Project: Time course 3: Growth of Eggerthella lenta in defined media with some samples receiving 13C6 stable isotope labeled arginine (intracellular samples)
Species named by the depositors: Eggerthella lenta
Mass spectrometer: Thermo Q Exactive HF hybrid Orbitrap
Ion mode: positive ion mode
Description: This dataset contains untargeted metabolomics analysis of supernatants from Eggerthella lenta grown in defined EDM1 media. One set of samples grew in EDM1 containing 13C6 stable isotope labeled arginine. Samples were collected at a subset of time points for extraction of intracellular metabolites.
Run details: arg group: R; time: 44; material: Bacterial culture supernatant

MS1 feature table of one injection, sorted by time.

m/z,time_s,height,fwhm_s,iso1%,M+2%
158.0196,325,4.0e4,9,-,-
132.0657,325,3.6e4,30,-,-
132.1215,325,3.4e4,13,-,-
214.0674,325,2.4e5,13,-,-
254.2233,325,5.5e4,51,-,-
585.3755,325,4.5e4,2,-,-
127.0728,326,2.5e5,4,-,-
214.1155,326,1.8e5,5,-,-
293.1909,326,1.4e5,4,-,-
135.1210,326,6.3e4,3,-,-
239.1495,326,4.9e4,17,-,-
174.1129,326,3.5e4,12,-,-
214.0505,326,8.4e4,11,-,-
462.1469,327,3.7e4,18,-,-
214.1486,328,3.4e5,7,-,-
99.0138,328,7.1e4,4,-,-
214.9722,328,1.7e5,16,-,-
196.9435,328,4.2e4,4,-,-
120.1036,329,2.3e5,36,-,-
213.2127,329,1.6e5,16,-,-
214.0636,329,1.4e5,9,-,-
107.0704,329,1.2e5,36,-,-
141.9528,329,9.3e4,24,-,-
196.1535,329,8.3e4,10,-,-
198.1960,329,7.3e4,4,-,-
214.2044,329,5.7e4,15,-,-
128.0821,329,4.2e4,24,-,-
306.9026,329,4.0e4,7,-,-
115.0948,329,3.8e4,25,-,-
76.0758,329,2.0e5,6,-,-
208.1699,329,4.8e4,4,-,-
214.1367,329,4.6e4,5,-,-
241.2282,329,3.9e4,7,-,-
196.1453,329,3.4e4,6,-,-
214.0285,330,1.9e5,5,-,-
129.1023,330,9.9e4,101,-,-
214.0397,330,6.7e4,5,-,-
106.0500,330,4.9e4,21,-,-
156.1021,330,4.6e4,13,-,-
213.8672,330,4.0e4,6,-,-
184.1446,330,4.0e4,17,-,-
142.0005,330,4.0e4,122,-,-
431.8240,330,3.9e4,7,-,-
584.8578,330,3.6e4,6,-,-
171.1128,330,3.5e4,4,-,-
121.0650,331,1.5e5,4,-,-
392.2469,331,6.7e4,10,-,-
276.8974,331,3.4e4,9,-,-
127.0868,331,6.4e4,35,-,-
110.0602,331,5.5e4,5,-,-
228.2321,331,5.3e4,13,-,-
184.1337,331,4.1e4,16,-,-
182.9987,331,3.6e4,14,-,-
173.1284,331,3.4e4,24,-,-
188.1290,331,3.4e4,15,-,-
60.0640,332,3.4e5,51,-,-
214.1123,332,2.4e5,7,-,-
73.0761,332,2.3e5,24,-,-
293.1910,332,1.4e5,4,-,-
197.1681,332,1.2e5,33,-,-
306.1914,332,9.4e4,2,-,-
196.1836,332,9.3e4,15,-,-
198.1951,332,8.3e4,10,-,-
214.1258,332,7.6e4,33,-,-
195.1233,332,7.3e4,12,-,-
109.0762,332,3.4e4,7,-,-
214.9774,333,9.4e4,3,-,-
93.0739,333,7.6e4,18,-,-
562.8461,333,4.3e4,17,-,-
214.0324,333,3.4e5,43,-,-
213.2075,333,8.9e4,4,-,-
178.1595,333,4.1e4,12,-,-
214.0704,334,3.4e5,8,-,-
196.1615,334,2.4e5,15,-,-
231.1029,334,5.6e4,21,-,-
154.1228,334,3.8e4,10,-,-
90.0915,336,4.1e5,4,-,-
200.0745,336,4.0e4,9,-,-
131.1181,336,3.4e5,103,-,-
214.0290,336,1.9e5,2,-,-
434.7810,336,1.2e5,4,-,-
146.1177,336,1.2e5,4,-,-
119.0857,336,7.6e4,52,-,-
179.0643,336,4.1e4,49,-,-
562.3437,337,5.0e4,17,-,-
213.9689,337,4.2e4,5,-,-
214.1330,338,6.4e4,10,-,-
99.0137,338,5.7e4,4,-,-
214.1229,339,8.7e4,4,-,-
214.2116,339,4.9e4,15,-,-
199.1810,340,4.8e5,5,10,-
89.5068,340,1.1e5,9,-,-
196.1545,340,1.0e5,10,-,-
214.0569,340,7.8e4,10,-,-
74.0926,340,4.7e4,18,-,-
78.0422,340,4.4e4,5,-,-
198.1598,340,3.5e4,6,-,-
196.1805,340,2.1e5,65,-,-
131.0948,340,2.1e5,4,-,-
120.0657,341,2.3e5,92,-,-
